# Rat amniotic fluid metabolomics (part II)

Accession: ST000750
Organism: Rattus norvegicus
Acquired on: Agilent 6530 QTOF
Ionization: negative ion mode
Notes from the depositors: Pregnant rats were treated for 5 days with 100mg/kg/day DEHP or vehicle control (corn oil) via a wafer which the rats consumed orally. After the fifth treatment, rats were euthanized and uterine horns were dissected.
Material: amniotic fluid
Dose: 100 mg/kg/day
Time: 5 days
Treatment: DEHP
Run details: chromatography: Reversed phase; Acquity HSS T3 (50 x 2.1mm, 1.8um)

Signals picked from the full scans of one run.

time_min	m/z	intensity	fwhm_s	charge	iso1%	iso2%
0.57	222.049	7.2e3	3	-	-	-
0.57	160.915	6.7e3	3	-	-	-
0.57	326.759	6.2e3	3	-	-	-
0.57	338.786	6.1e3	3	-	-	-
0.57	462.734	6.0e3	3	-	-	-
0.57	580.647	5.5e3	3	-	-	-
0.58	268.801	2.3e4	3	-	-	-
0.58	266.804	1.5e4	3	-	-	-
0.58	270.798	1.4e4	3	-	-	-
0.58	210.842	9.7e3	3	-	-	-
0.58	172.022	8.0e3	3	-	-	-
0.58	208.845	7.3e3	3	-	-	-
0.58	241.091	5.7e3	2	-	-	-
0.65	955.973	1.2e4	7	-	-	-
0.67	175.026	1.7e5	3	-	-	-
0.67	133.015	1.3e5	3	1	5	-
0.67	199.038	1.1e5	3	1	8	34
0.67	155.010	5.2e4	3	1	6	-
0.67	119.036	4.1e4	4	1	5	-
0.67	149.046	3.0e4	3	-	-	-
0.67	254.984	1.7e4	3	-	-	-
0.67	269.056	1.6e4	3	-	-	-
0.67	347.075	1.5e4	3	-	-	-
0.67	173.096	1.4e4	3	-	-	-
0.67	208.986	1.3e4	4	-	-	-
0.67	209.073	1.3e4	3	-	-	-
0.67	229.047	1.1e4	3	-	-	-
0.67	326.760	1.1e4	6	-	-	-
0.67	115.005	9.8e3	3	-	-	-
0.68	112.041	2.0e5	4	1	6	-
0.68	190.019	1.4e5	4	-	-	-
0.68	167.022	3.3e4	4	-	-	-
0.68	145.055	3.3e4	3	-	-	-
0.68	226.997	3.0e4	4	-	-	-
0.68	144.031	2.6e4	4	-	-	-
0.68	126.020	8.2e3	4	-	-	-
0.68	131.047	7.7e3	4	-	-	-
0.68	68.052	6.3e3	2	-	-	-
0.68	241.015	6.0e3	4	-	-	-
0.68	370.082	5.8e3	2	-	-	-
